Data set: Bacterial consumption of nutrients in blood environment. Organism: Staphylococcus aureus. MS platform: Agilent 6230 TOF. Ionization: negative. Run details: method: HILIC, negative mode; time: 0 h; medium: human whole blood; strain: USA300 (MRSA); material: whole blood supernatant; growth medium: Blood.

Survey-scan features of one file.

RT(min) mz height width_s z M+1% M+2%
3.61 397.151 6.7e3 40 - - -
3.62 92.927 2.3e4 87 - - -
3.62 171.831 1.0e4 76 - - -
3.62 445.134 7.2e3 12 - - -
3.64 94.924 1.6e4 115 - - -
3.64 396.146 1.0e4 60 - - -
3.64 201.051 8.1e3 10 - - -
3.64 345.882 7.0e3 43 - - -
3.66 183.024 7.4e3 9 - - -
3.67 763.476 1.8e4 56 - - -
3.67 173.046 1.4e4 37 - - -
3.67 252.908 6.6e3 26 - - -
3.69 540.142 1.9e4 16 - - -
3.69 180.972 1.1e4 17 - - -
3.69 271.070 7.1e3 15 - - -
3.69 164.007 6.6e3 26 - - -
3.69 209.935 6.4e3 21 - - -
3.71 607.126 1.1e4 16 1 28 -
3.71 1037.978 9.0e3 13 - - -
3.71 657.053 6.3e3 12 - - -
3.72 601.136 1.8e4 15 1 30 -
3.72 617.154 1.4e4 15 1 28 -
3.72 172.834 1.2e4 64 - - -
3.72 566.158 1.2e4 15 - - -
3.72 218.964 8.8e3 67 - - -
3.72 198.069 6.9e3 42 - - -
3.74 549.166 3.7e4 15 1 30 -
3.74 541.136 3.2e4 15 1 23 -
3.74 597.097 1.9e4 14 - - -
3.74 328.185 1.7e4 74 - - -
3.74 599.095 1.3e4 16 - - -
3.74 278.114 6.3e3 9 - - -
3.75 369.124 1.1e4 7 - - -
3.75 659.095 9.7e3 18 - - -
3.75 267.111 9.4e3 11 - - -
3.75 162.974 7.3e3 18 - - -
3.75 222.909 6.6e3 13 - - -
3.77 220.960 9.2e3 8 - - -
3.77 251.074 6.7e3 8 - - -
3.79 192.939 4.1e4 97 - - -
3.79 175.046 6.5e3 21 - - -
3.80 121.943 1.5e4 93 - - -
3.80 170.832 1.4e4 74 - - -
3.82 240.934 9.6e3 13 - - -
3.82 282.987 8.9e3 14 - - -
3.84 103.000 1.0e4 99 - - -
3.84 189.006 9.6e3 9 - - -
3.84 168.836 9.0e3 84 - - -
3.85 116.928 3.6e4 104 - - -
3.85 255.821 2.4e4 44 - - -
3.85 301.076 1.1e4 15 - - -
3.85 402.121 6.3e3 9 - - -
3.87 270.913 9.3e3 10 - - -
3.87 138.881 7.4e3 7 - - -
3.87 207.010 7.1e3 7 - - -
3.87 309.989 6.3e3 50 - - -
3.89 238.931 1.7e4 13 - - -
3.89 129.020 7.8e3 12 - - -
3.89 183.025 7.6e3 6 - - -
3.90 208.937 4.1e4 75 - - -
3.90 219.958 3.4e4 69 - - -
3.90 241.940 2.4e4 53 - - -
3.90 148.972 8.5e3 7 - - -
3.90 162.965 7.6e3 18 - - -
3.92 198.924 1.3e4 12 - - -
3.92 111.863 1.3e4 17 - - -
3.92 172.048 9.0e3 61 - - -
3.92 218.960 8.9e3 6 - - -
3.92 282.992 8.8e3 9 - - -
3.94 221.953 4.1e4 82 - - -
3.94 176.947 2.7e4 94 - - -
3.94 320.916 1.0e4 42 - - -
3.94 201.047 6.4e3 18 - - -
3.95 238.928 1.8e4 32 - - -
3.95 321.913 1.6e4 41 - - -
3.95 840.532 1.4e4 30 1 59 -
3.95 173.043 1.1e4 14 - - -
3.95 215.918 1.1e4 43 - - -
3.95 390.866 7.1e3 22 - - -
3.99 235.958 2.6e4 47 - - -
3.99 216.920 2.1e4 63 - - -
3.99 318.920 9.5e3 34 - - -
3.99 113.613 7.7e3 7 - - -
3.99 230.010 7.5e3 13 - - -
4.00 296.893 1.7e4 43 - - -
4.00 379.150 9.3e3 10 - - -
4.00 195.932 9.3e3 61 - - -
4.00 254.945 7.4e3 6 - - -
4.00 223.041 6.9e3 9 - - -
4.02 256.923 1.6e4 20 - - -
4.02 842.541 1.3e4 34 - - -
4.02 420.129 1.0e4 18 - - -
4.02 174.971 8.8e3 15 - - -
4.02 255.034 8.1e3 11 - - -
4.04 189.004 1.4e4 21 - - -
4.04 215.874 1.1e4 56 - - -
4.04 264.940 1.0e4 9 - - -
4.04 814.514 9.1e3 19 1 47 -
4.04 225.054 8.1e3 7 - - -
4.04 138.859 6.4e3 13 - - -
4.05 276.908 3.9e4 35 - - -
4.05 303.921 1.5e4 48 - - -
4.05 240.937 1.3e4 39 - - -
4.05 525.236 1.3e4 16 1 31 -
4.05 824.544 1.2e4 33 - - -
4.05 164.956 9.0e3 94 - - -
4.05 202.093 7.0e3 16 - - -
4.07 293.911 2.2e4 20 - - -
4.07 282.996 9.8e3 6 - - -
4.09 224.508 6.3e3 7 - - -
4.09 280.109 6.2e3 13 - - -
4.10 336.919 1.2e4 12 - - -
4.10 333.060 9.6e3 59 - - -
4.10 874.490 9.2e3 34 1 45 89
4.10 879.533 6.2e3 31 - - -
4.12 816.530 4.1e4 32 1 52 66
4.12 843.546 1.2e4 35 - - -
4.12 171.003 7.6e3 34 - - -
4.14 278.903 1.2e4 62 - - -
4.14 267.120 1.1e4 13 - - -
4.14 374.884 7.6e3 17 - - -
4.14 243.043 7.0e3 28 - - -
4.15 514.323 4.1e4 11 1 30 -
4.15 1021.604 1.2e4 10 - - -
4.15 236.922 1.2e4 20 - - -
4.15 1022.469 8.9e3 12 - - -
4.15 400.910 6.9e3 24 - - -
4.15 299.925 6.7e3 24 - - -
4.17 278.113 1.3e4 46 - - -
4.17 224.046 1.3e4 50 - - -
4.17 566.157 7.3e3 15 - - -
4.17 405.225 7.1e3 8 - - -
4.17 601.137 6.3e3 15 - - -
4.17 371.906 6.3e3 14 - - -
4.17 280.114 6.2e3 9 - - -
4.19 617.154 1.3e4 15 - - -
4.19 878.529 1.0e4 36 - - -
4.19 607.126 8.9e3 16 - - -
4.19 157.979 6.9e3 10 - - -
4.20 539.138 4.2e4 13 1 25 43
4.22 549.166 3.4e4 14 - - -
4.22 222.049 2.8e4 59 - - -
4.22 301.925 2.5e4 42 1 24 -
4.22 850.555 2.2e4 35 - - -
4.22 258.916 1.4e4 65 - - -
4.22 259.043 7.5e3 28 - - -
4.24 111.866 1.2e4 8 - - -
4.24 356.896 9.0e3 18 - - -
4.24 1023.497 6.6e3 16 - - -
4.25 187.008 2.0e4 69 - - -
4.25 1037.993 7.9e3 14 - - -
4.25 918.540 6.7e3 30 - - -
4.27 276.911 3.4e4 12 - - -
4.27 291.932 1.9e4 16 - - -
4.27 852.569 1.7e4 37 1 51 -
4.27 223.949 1.4e4 90 - - -
4.27 851.560 1.2e4 30 - - -
4.27 844.550 8.9e3 44 1 65 -
4.27 378.209 7.5e3 19 - - -
4.27 183.005 6.6e3 9 - - -
4.27 271.069 6.5e3 8 - - -
4.29 633.324 2.6e4 42 1 41 -
4.29 243.038 8.1e3 18 - - -
4.29 351.056 7.7e3 10 - - -
4.29 172.947 7.3e3 25 - - -
4.30 375.183 7.4e3 27 - - -
4.30 910.524 6.5e3 34 - - -
4.32 364.170 1.6e4 21 - - -
4.32 327.172 9.4e3 11 - - -
4.32 225.057 8.9e3 48 - - -
4.32 225.002 8.5e3 12 - - -
4.32 366.165 8.2e3 24 - - -
4.32 299.925 8.0e3 21 - - -
4.32 117.018 7.4e3 120 - - -
4.32 825.547 6.3e3 34 - - -
4.32 877.503 6.2e3 42 - - -
4.34 158.990 2.2e4 160 - - -
4.34 148.968 1.1e4 86 - - -
4.34 216.026 7.9e3 9 - - -
4.34 362.946 7.1e3 13 - - -
4.35 270.951 1.5e4 14 - - -
4.35 189.003 1.4e4 44 - - -
4.35 391.186 1.2e4 48 - - -
4.35 552.266 7.0e3 22 - - -
4.35 219.007 6.6e3 14 - - -
4.35 280.105 6.4e3 8 - - -
4.35 407.175 6.3e3 10 - - -
4.37 884.517 1.4e4 32 1 58 80
4.37 301.077 1.0e4 7 - - -
4.37 289.943 9.1e3 16 - - -
4.39 328.045 2.2e4 10 - - -
4.39 819.543 1.9e4 44 - - -
4.39 1021.587 1.3e4 6 - - -
4.39 1022.497 1.1e4 24 - - -
4.39 99.970 1.1e4 70 - - -
4.39 962.529 9.6e3 35 1 64 -
4.39 224.513 7.0e3 7 - - -
4.39 855.580 6.8e3 34 - - -
4.39 350.165 6.5e3 17 - - -
4.40 235.957 1.8e4 10 - - -
